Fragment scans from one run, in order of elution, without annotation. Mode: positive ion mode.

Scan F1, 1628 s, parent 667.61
429.2013	211
507.3728	313
568.3639	188
586.8027	216
594.4930	190
607.5255	234
609.2047	556
622.9216	243
623.4240	385
624.2858	307
635.1945	199
649.1115	999
649.6391	227
650.2675	893

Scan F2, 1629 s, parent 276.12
190.1055	115
215.9932	207
217.1893	108
218.0574	122
230.0439	277
232.1473	181
233.2088	144
234.1226	109
246.0445	121
247.1723	120
248.1134	241
257.0985	125
258.1049	999
258.9819	219

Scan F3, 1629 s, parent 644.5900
248.9886	147
405.1912	115
524.0786	136
582.0094	119
583.5430	172
585.8456	187
589.1615	111
598.1670	137
601.2242	207
616.3143	105
617.4481	233
625.6570	122
626.3636	999
627.2141	974

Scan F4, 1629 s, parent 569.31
375.2228	109
507.0588	119
509.1317	146
510.1836	146
522.5070	179
524.2109	144
525.2628	113
526.1965	213
527.4007	134
533.5820	174
541.5182	105
550.3677	388
551.3152	999
552.3177	418

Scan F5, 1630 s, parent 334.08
187.9948	123
274.0706	202
276.1156	135
287.2826	132
288.1425	317
289.1551	271
290.1490	267
291.1089	137
292.1413	130
305.1073	153
306.1194	296
315.1747	452
316.0878	999
317.1850	253

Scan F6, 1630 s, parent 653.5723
383.3139	528
417.2937	363
466.2125	218
478.1858	171
498.9692	241
525.2858	242
543.6089	267
579.3585	191
580.3272	196
609.3174	350
610.1489	317
621.2631	292
635.1823	999
636.3499	747

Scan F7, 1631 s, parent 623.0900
302.2961	201
341.0843	176
493.2357	176
560.3251	185
561.1373	212
562.2354	193
565.4648	211
577.0876	269
578.2032	208
579.2665	461
587.1066	716
595.4421	320
604.1187	999
605.2625	776

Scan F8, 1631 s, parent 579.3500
421.0546	149
461.2198	127
464.2637	118
505.1921	119
521.3935	232
533.1492	126
535.2817	188
536.3234	213
549.1830	214
551.3852	240
552.2629	115
560.2145	144
561.1595	999
562.0843	193

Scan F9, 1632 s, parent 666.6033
448.4484	158
484.0224	245
506.7873	198
540.8381	199
602.0799	270
609.3738	234
621.3891	232
623.3679	320
638.2278	357
647.8265	379
648.3569	912
648.9379	371
649.5601	999
652.1870	170

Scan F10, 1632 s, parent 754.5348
421.3406	36
549.4370	35
564.2803	25
565.9844	25
571.4790	289
626.3228	44
669.5270	24
686.0375	49
695.3294	999
709.5168	28
710.2795	33
736.4435	50
737.1175	37
744.6910	52

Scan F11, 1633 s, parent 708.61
355.1292	373
391.1265	343
477.3333	264
519.2869	417
626.0658	310
647.3596	540
651.6336	612
663.0685	572
663.7737	420
665.2734	453
667.2411	260
680.3195	400
690.3448	999
691.3359	723

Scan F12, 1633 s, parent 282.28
148.9980	63
163.0334	65
198.2067	65
222.0810	100
226.2277	58
236.0879	166
238.0412	92
240.1237	65
240.9781	62
247.2060	746
254.1509	113
255.1174	59
264.1197	531
265.1710	999

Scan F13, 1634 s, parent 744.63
242.2850	155
363.1128	153
368.2356	150
426.1922	177
481.3547	166
569.9824	224
603.3694	156
631.0200	170
698.3290	263
699.2313	155
708.3317	248
709.1339	171
726.1061	999
727.0312	461

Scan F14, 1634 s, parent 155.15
72.8896	999
109.0211	30
110.9153	24
112.9637	21
127.0642	38
136.8972	55
137.9888	35

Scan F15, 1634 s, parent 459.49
397.2726	118
400.0941	104
401.0878	104
413.1570	164
414.1739	153
415.1122	189
416.3791	124
418.2116	128
423.0959	177
424.2157	138
431.2498	157
432.1358	110
441.1505	999
442.1795	812

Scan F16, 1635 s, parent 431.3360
227.0539	53
357.2249	37
369.1660	47
371.2754	38
372.1520	66
373.1579	44
386.1017	49
387.2635	100
388.1696	45
389.3089	41
395.1519	54
403.1950	43
413.2099	999
414.1670	144

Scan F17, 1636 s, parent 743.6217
336.0754	343
388.1759	333
407.2076	308
425.1291	370
561.3240	283
646.3604	416
682.1755	407
699.2879	293
700.7488	510
707.2846	449
708.2244	275
725.0496	889
725.6196	999
726.4600	378

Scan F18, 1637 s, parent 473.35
392.1644	60
413.1670	912
415.1701	79
427.2065	103
428.2011	74
429.2521	206
430.2189	109
431.2296	999
437.1246	66
445.1675	113
446.3360	76
454.2568	117
455.1738	670
456.2693	172

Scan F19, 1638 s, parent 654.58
356.3535	280
389.4338	256
468.2935	289
567.1808	259
574.2027	353
587.3132	290
609.3944	258
610.2578	326
618.1470	398
619.1591	381
623.6844	295
626.1121	282
636.2147	999
637.2930	685

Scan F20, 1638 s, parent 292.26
206.0580	63
219.1684	999
219.9854	65
232.0274	78
233.1109	76
234.0980	43
246.0775	160
247.0581	100
248.0659	99
249.1516	59
250.1307	44
264.2238	160
274.0767	643
275.0900	234

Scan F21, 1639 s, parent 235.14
163.0895	540
175.1172	161
176.0612	109
177.1429	132
179.1921	242
190.0959	107
191.0892	111
192.2034	74
193.0345	206
194.0247	123
205.1298	138
207.0718	208
217.0655	999
218.0809	337

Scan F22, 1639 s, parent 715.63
331.3006	204
380.1969	179
485.1627	191
492.3531	264
564.0317	190
569.5142	276
581.2603	189
595.3776	384
657.3931	355
669.4457	235
670.8256	349
672.3712	282
679.3250	529
697.2097	999

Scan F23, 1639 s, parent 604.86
445.2921	192
453.1554	103
531.4716	167
532.2599	98
543.2747	110
544.3160	130
545.3290	110
547.4585	101
559.0912	205
561.2245	114
573.4617	138
576.2407	139
586.2251	999
587.1523	653

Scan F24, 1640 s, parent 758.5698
424.0214	235
437.2867	199
486.1466	213
581.4119	191
585.1490	191
630.4280	266
699.1643	384
707.0793	241
713.7615	310
714.6006	442
715.4458	200
730.1658	190
739.8503	471
740.7481	999

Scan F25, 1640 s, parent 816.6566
396.2979	271
433.3533	350
444.3822	334
473.8253	396
501.4922	281
687.1650	199
712.5244	483
738.0864	270
757.0013	264
758.3783	924
774.0309	940
776.1598	219
798.3431	999
807.2277	256

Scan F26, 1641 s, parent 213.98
144.0641	177
158.0482	216
168.0261	433
168.8964	245
171.0662	229
172.1639	534
172.8671	998
182.1766	206
184.2198	297
185.1361	223
186.0964	460
195.1356	422
196.0930	999
197.1109	233

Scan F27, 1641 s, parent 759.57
291.1397	244
402.3077	273
609.5252	338
613.4691	508
624.2072	257
631.1937	329
639.6057	593
657.6850	757
679.3331	411
701.5062	641
715.2411	832
722.8871	295
741.3661	999
742.2020	403

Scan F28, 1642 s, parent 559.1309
311.0758	159
400.2559	156
434.2080	137
513.3194	291
514.3456	324
515.1832	410
516.4677	128
518.0867	143
523.0589	315
526.3459	131
531.2669	354
540.1774	999
541.0751	729
542.1895	292

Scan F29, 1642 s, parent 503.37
281.0896	102
358.0173	132
415.2800	136
443.2583	159
444.1143	103
445.2528	144
458.3510	157
459.1679	423
460.2183	125
467.2056	116
485.1693	999
486.2354	421
487.2489	482
488.2710	104

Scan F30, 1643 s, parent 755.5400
407.2224	73
444.1710	73
453.4082	77
492.2116	74
499.3218	108
508.3334	128
517.1327	102
571.4547	255
572.3547	274
695.2603	973
696.3074	999
713.9171	95
737.0391	265
738.1218	96

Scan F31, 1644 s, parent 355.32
128.9322	21
295.2450	82
296.1678	95
310.1467	32
311.1745	32
312.2396	34
313.1974	999
314.2342	894
327.1667	32
328.1237	25
331.1133	262
332.0436	256
337.1621	128
338.1274	68

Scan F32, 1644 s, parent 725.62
339.2951	176
430.2437	168
431.0598	999
449.1798	199
496.3649	217
517.3953	186
599.0988	224
608.9410	186
657.4291	189
681.3921	242
683.2702	270
690.3645	221
707.3346	655
708.0970	664

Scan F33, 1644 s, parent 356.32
296.1496	165
297.1034	173
297.9808	93
310.1364	166
311.0731	137
312.0362	124
313.1893	159
314.2115	999
315.1936	919
328.1413	143
332.0300	237
333.0103	209
338.0550	640
339.0970	346

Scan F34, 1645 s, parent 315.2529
185.0397	162
241.0573	999
254.2336	22
255.2349	30
256.1588	42
257.1995	22
259.0638	133
269.2062	36
270.2213	36
271.1162	32
273.1891	64
287.1972	53
297.1279	227
298.0703	103

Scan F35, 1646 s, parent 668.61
383.2159	203
482.0856	269
541.1658	221
607.2855	298
610.3829	413
611.2598	290
623.4022	197
624.1790	197
625.3642	216
640.2147	252
641.1579	245
650.3708	999
651.3658	735
652.4202	212

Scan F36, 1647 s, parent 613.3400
452.2733	174
467.2966	213
485.4363	171
540.5485	208
567.0483	239
568.7200	197
569.3867	152
570.2615	285
577.1608	326
581.0093	287
585.2552	159
594.5064	273
595.2736	999
596.3967	264

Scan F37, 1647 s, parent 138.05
56.0413	40
68.9248	77
95.9408	639
96.8547	999
111.0540	306
120.0579	245
120.8982	547

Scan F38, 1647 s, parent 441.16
295.0850	108
381.1187	162
382.1591	118
383.2020	125
395.1369	131
396.2492	135
397.1169	267
398.1205	164
399.2029	100
405.1953	104
413.1379	146
422.2511	415
423.1902	999
424.1028	233

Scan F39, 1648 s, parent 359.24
299.0333	123
300.3164	130
313.1385	180
314.1473	291
315.1234	211
316.2314	230
317.1026	212
323.1363	113
331.1186	177
332.1059	117
340.2277	299
341.1024	999
342.1570	508
343.1927	126

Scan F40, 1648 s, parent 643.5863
310.8329	236
355.2886	359
559.8582	200
560.4087	224
575.4024	259
575.9982	218
581.3182	225
582.2644	240
583.5776	281
597.1158	610
599.3115	358
600.4307	198
625.3463	999
626.2065	538

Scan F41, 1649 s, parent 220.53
162.0437	211
164.0482	186
174.9862	165
176.1021	278
177.1648	258
178.0405	379
179.0567	307
191.1317	120
192.0451	239
193.1618	176
202.0635	742
203.0723	999
204.1419	313
205.1230	120

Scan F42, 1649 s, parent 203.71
125.9604	421
146.9873	186
148.0981	289
160.0665	345
160.9982	517
162.0789	508
163.0152	419
167.8851	215
175.0423	730
176.1297	807
184.9845	288
186.1013	999
187.0148	292
189.0964	312

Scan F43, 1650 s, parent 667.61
302.0360	159
357.1768	136
358.9289	112
411.3174	86
495.3275	83
569.8213	119
593.4052	115
605.8507	145
609.3509	146
621.3813	122
622.3683	137
631.2996	172
649.4464	999
650.3563	293

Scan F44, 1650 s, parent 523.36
211.1296	671
267.3073	285
395.4673	216
463.1991	477
464.1572	203
476.1556	213
478.2555	266
479.3170	799
480.1987	304
495.1622	417
505.1974	999
506.2163	598
514.2844	383
523.3677	821

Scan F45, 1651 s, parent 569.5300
451.4473	129
497.3727	129
501.0089	245
509.1712	140
510.1096	152
524.9191	229
526.3735	313
533.0772	166
541.1279	283
542.1249	206
551.1752	999
551.6949	486
552.3370	716
560.4708	137

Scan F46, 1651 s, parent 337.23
265.2350	89
291.1134	150
292.1212	168
293.1125	201
294.2220	89
295.0550	124
295.9883	148
301.1804	126
305.1702	105
309.2165	258
310.1775	153
319.1623	999
320.0943	392
322.1383	130

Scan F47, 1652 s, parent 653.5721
345.1881	30
355.1628	24
383.2840	105
493.2128	28
507.1586	37
565.6255	54
574.1858	25
607.1147	63
609.2645	51
623.4078	26
625.4517	44
635.1860	145
636.1492	68
653.5703	999

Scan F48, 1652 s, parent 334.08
272.1211	163
274.0593	116
275.0642	179
276.0935	85
288.0867	279
289.0688	131
290.2058	133
292.1902	68
297.9134	68
305.1345	127
306.1616	233
315.1346	277
316.1916	999
317.1494	142

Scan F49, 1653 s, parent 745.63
425.8442	113
437.2031	100
469.2187	118
473.1765	142
523.5567	100
613.7897	186
625.8604	146
657.5317	102
700.1261	167
701.5262	159
702.0696	202
715.1400	198
727.3596	999
728.1362	362

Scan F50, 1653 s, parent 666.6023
307.0280	193
353.2029	198
364.2479	232
377.1849	278
469.0383	193
493.4585	193
520.1338	249
555.3712	209
560.4207	241
602.4585	391
620.9575	219
648.1923	760
649.1852	999
666.5988	330

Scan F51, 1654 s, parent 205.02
148.1879	235
160.1154	170
161.1188	174
162.0596	333
163.0455	608
163.9412	999
174.1881	108
175.0626	190
176.0190	265
177.0130	502
186.0692	190
187.0029	759
188.1118	375
189.2325	158

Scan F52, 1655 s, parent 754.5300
445.1903	54
455.2068	39
508.3190	30
534.3741	32
539.0150	30
551.3553	39
571.4241	300
576.1575	45
680.6862	37
695.3436	999
708.8160	29
736.3614	132
737.0481	30
745.6298	43

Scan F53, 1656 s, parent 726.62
259.2349	162
349.2677	195
395.4509	164
431.1250	176
432.1093	216
448.9643	187
483.3251	265
511.1922	215
643.9948	386
666.4629	188
670.5282	291
682.4810	176
708.2781	999
709.0488	277

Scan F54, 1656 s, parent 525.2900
427.4198	45
437.3727	51
465.2618	41
465.9982	46
479.1832	63
481.3478	156
482.2955	94
489.3405	51
498.2571	52
506.2465	53
507.2657	393
508.3076	100
515.4230	45
525.2823	999

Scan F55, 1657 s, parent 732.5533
330.2952	125
420.1544	162
476.1506	277
478.2344	154
551.0795	148
614.4473	196
635.8770	148
663.8378	117
675.7459	121
682.2757	122
684.0372	137
695.9208	170
714.3607	999
715.4385	264

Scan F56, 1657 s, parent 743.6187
355.0831	87
429.4584	80
474.8586	110
489.4263	191
528.3867	81
635.3863	166
655.6200	111
697.2051	91
699.5546	107
700.1744	123
713.1499	83
725.4467	999
726.1832	211
743.6104	406

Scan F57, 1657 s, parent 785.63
319.3865	257
395.3289	232
413.1768	268
424.3554	254
451.3700	235
469.1762	235
477.1497	295
487.4655	232
683.2172	656
727.4274	346
743.4559	646
749.2933	287
752.9637	225
767.1774	999

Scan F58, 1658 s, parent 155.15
72.9137	999
94.8742	22
109.0982	31
111.0568	24
111.8923	31
113.1522	42
113.9023	580
126.9800	35
138.1494	37
140.9125	24
146.1032	71

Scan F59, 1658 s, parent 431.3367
362.7393	38
371.1595	59
372.2703	48
385.2587	48
386.0622	34
387.2799	102
388.1499	56
389.2114	82
395.2197	42
396.2052	38
399.2154	35
403.0847	51
413.1838	999
414.0210	320

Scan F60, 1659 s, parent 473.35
327.2520	65
411.1259	95
413.3058	997
428.2364	79
429.2740	167
430.2596	139
431.2837	999
441.1355	75
442.3881	106
445.3599	100
446.3046	69
454.2571	110
455.2377	441
456.3013	246

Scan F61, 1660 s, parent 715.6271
335.2066	339
347.0722	499
371.2513	283
385.3532	300
569.4494	326
587.3634	323
655.0715	480
656.5211	330
657.5338	357
669.2293	307
677.2141	304
679.2614	441
697.4829	999
698.4048	490

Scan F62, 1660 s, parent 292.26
166.1167	41
218.1013	50
219.1479	999
232.1113	60
233.0503	88
234.2624	63
236.0526	43
246.1347	123
247.1281	102
248.1985	92
250.1560	101
264.1587	105
274.1043	520
275.1681	223

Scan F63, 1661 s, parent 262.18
188.0776	80
190.0766	109
202.0881	105
203.0853	116
204.0643	100
216.0277	158
217.0792	127
218.1126	95
219.2003	144
220.0936	148
234.2079	178
244.0883	999
245.0868	298
247.1593	75

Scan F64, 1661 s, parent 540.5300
256.3057	752
311.3230	999
461.2980	123
466.1927	95
480.1436	128
481.3201	200
495.2537	185
496.3014	127
497.2697	169
504.2449	120
512.3350	106
513.2034	116
522.2217	683
523.2070	635

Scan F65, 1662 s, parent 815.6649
363.3102	72
392.1994	71
452.2612	171
479.1385	93
495.3101	113
525.4210	108
687.3882	199
727.8964	98
757.1783	999
757.8279	180
773.1363	172
775.1273	77
782.3333	72
797.1447	202

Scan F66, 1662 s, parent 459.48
398.2382	142
399.3265	123
400.4786	87
413.0714	198
414.2571	145
415.2234	314
416.2613	202
423.2293	150
424.1513	152
427.0858	111
429.2102	103
431.3210	151
441.2745	999
442.1589	616

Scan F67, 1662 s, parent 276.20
204.1566	121
206.1566	98
216.1415	128
217.0349	130
230.1314	382
231.0087	120
232.1432	248
233.0504	99
234.1190	97
246.2054	114
247.9959	379
258.1374	999
259.0251	408
261.1368	86

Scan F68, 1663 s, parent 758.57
384.2068	231
386.0603	315
428.1036	259
488.0814	303
686.4536	338
690.0178	242
699.5056	231
712.4439	239
714.3098	574
715.2960	330
723.3872	224
730.2766	262
740.4202	999
741.4226	261

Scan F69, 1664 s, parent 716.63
345.3716	237
401.0626	211
430.2615	347
443.4067	231
461.2827	243
462.9497	211
476.2773	272
570.5402	221
654.2902	253
672.1653	568
673.4422	230
679.9230	288
698.1902	592
699.1252	999

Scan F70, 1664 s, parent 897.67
375.2388	494
451.4535	625
529.2315	483
535.4211	539
558.3358	400
571.0686	975
659.4850	535
679.3448	489
711.8057	403
754.0837	610
813.2479	593
815.5059	999
879.1714	592
880.4424	845

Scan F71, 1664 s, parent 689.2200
314.2903	200
327.2633	204
464.5648	210
600.3107	298
631.0508	205
643.2320	258
644.0827	711
644.9310	275
645.5315	231
653.2788	354
670.3937	999
670.9208	396
671.4716	343
672.4043	250

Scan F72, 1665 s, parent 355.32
128.9515	20
295.2230	93
296.1705	60
311.1572	20
313.1526	999
314.2058	665
327.1302	21
331.0674	230
331.9903	200
337.0862	73
338.1927	34

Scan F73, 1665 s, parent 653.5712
303.1069	132
372.2683	214
374.3281	130
383.1747	338
401.4184	229
526.1046	121
556.1420	108
597.3034	174
609.0318	106
610.3333	262
611.3754	296
626.5397	115
636.3303	999
637.2053	424

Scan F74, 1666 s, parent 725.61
337.1790	173
345.0244	164
356.8947	142
431.2389	999
445.3401	238
449.1120	409
625.4241	220
657.2736	206
661.1973	169
665.2903	349
681.2651	218
689.2285	211
707.4050	829
708.3988	199

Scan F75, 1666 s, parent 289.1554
216.1730	90
216.9710	111
229.1510	115
230.0834	188
243.1234	181
244.0892	171
245.1445	142
246.0600	151
247.0395	169
259.0578	108
261.1909	245
270.2064	197
271.1548	999
272.1128	297

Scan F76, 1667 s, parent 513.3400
295.2325	190
433.2860	123
441.1214	239
453.2102	134
454.2754	143
455.2200	216
468.2386	131
469.2187	476
470.2079	180
483.2814	139
485.0706	194
494.3664	153
495.2164	999
496.1357	511

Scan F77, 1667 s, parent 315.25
185.0268	172
241.0284	999
243.1021	60
255.1633	96
258.1429	45
259.0846	131
269.0760	85
270.1128	51
271.2921	65
273.1702	64
287.1936	128
297.1748	333
298.1118	144
300.0800	70

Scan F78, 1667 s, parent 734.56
330.2036	242
384.3450	220
403.3551	270
530.2678	263
551.3101	196
584.8149	211
607.3966	217
654.5574	408
690.1104	253
690.8751	214
698.2517	196
716.3723	999
725.4813	280
734.5500	759

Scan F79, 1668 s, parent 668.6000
326.2950	197
345.2748	258
453.5109	192
508.2048	144
540.8902	179
569.4775	145
595.3239	210
607.2980	155
609.1449	186
625.0394	377
632.0829	200
633.2946	414
650.0791	962
651.2213	999

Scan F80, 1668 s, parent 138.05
55.9432	138
67.9516	61
89.0481	71
93.0629	52
94.8801	110
95.8708	475
96.9177	999
109.0687	108
110.0303	624
111.0554	215
119.9749	78
120.9624	250
123.1001	48
128.9064	60

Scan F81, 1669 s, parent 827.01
472.1546	335
493.5119	446
608.2388	324
669.1583	402
680.1396	651
681.2438	426
699.4791	613
766.6967	529
779.9653	327
790.5582	424
791.2643	637
798.6299	325
808.3773	991
809.2324	999

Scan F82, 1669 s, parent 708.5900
352.1154	111
357.9455	73
428.0872	89
458.2245	73
535.2663	120
600.1540	85
607.3045	294
635.0300	150
662.4099	81
663.3056	999
664.6262	148
676.3402	89
690.3351	624
691.3508	400

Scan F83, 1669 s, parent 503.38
193.0485	254
343.1393	186
423.4008	149
445.0890	219
457.1449	156
458.3579	130
459.2165	302
460.2738	127
467.0742	286
475.1869	165
476.1673	217
485.1962	999
486.2374	564
487.1470	714

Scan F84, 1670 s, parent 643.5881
406.4526	294
515.3640	293
571.1572	313
575.3152	242
582.1296	220
585.2960	249
596.9799	341
599.4185	364
600.1726	266
607.1860	398
616.2695	216
625.0023	428
625.5370	999
626.2403	465

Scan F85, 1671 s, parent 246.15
176.1269	97
186.0459	145
186.9934	116
188.1777	139
190.0630	158
200.0639	182
202.1675	179
202.9980	140
204.0056	284
215.1152	302
218.0829	273
228.1055	999
229.0380	293
231.1248	161

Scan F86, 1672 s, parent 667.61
335.1200	253
429.1012	210
508.5071	193
521.3439	219
541.1356	389
598.9830	217
607.2055	236
620.9531	200
623.3112	438
624.5684	263
631.5541	230
639.3129	216
649.2800	897
650.1522	999

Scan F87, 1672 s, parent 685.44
291.2363	214
347.0883	165
354.9357	205
497.1352	171
509.4750	164
553.3214	204
597.2408	194
639.4542	570
641.3482	229
648.9769	186
657.7952	392
658.4023	223
667.3292	999
668.2982	311

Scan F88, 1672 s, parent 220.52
162.0304	142
163.0529	192
175.0055	147
176.0929	342
177.0287	327
177.9771	382
179.0987	274
191.1154	221
192.0065	248
193.0816	158
202.0909	922
203.1227	999
204.0244	373
205.1008	162

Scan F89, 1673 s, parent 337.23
277.0887	87
279.2291	111
291.0685	193
292.0452	209
293.1790	195
294.0848	135
295.2874	154
296.0758	100
300.9950	86
307.1598	108
309.0655	189
310.1368	116
319.1328	999
320.0678	395

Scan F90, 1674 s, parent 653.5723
242.9827	489
359.2229	419
391.3491	293
461.5258	341
479.2430	297
521.3795	459
525.0613	463
592.4136	462
594.0347	298
607.3470	464
609.2834	415
617.1788	691
635.1091	999
635.9982	812

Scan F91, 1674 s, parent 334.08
272.1603	236
273.2352	116
274.2572	187
287.1855	145
288.1613	355
289.2563	229
290.1953	149
291.1270	107
292.1457	112
305.1284	183
306.1914	317
315.1693	542
316.1809	999
317.1256	162

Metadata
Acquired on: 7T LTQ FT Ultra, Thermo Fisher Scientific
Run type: pooled QC
Method: reverse phase LC, positive ESI, FT-ICR
Data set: MetaboLights MTBLS281 - GNPS Sponge exhalent seawater contains a unique chemical profile of dissolved organic matter
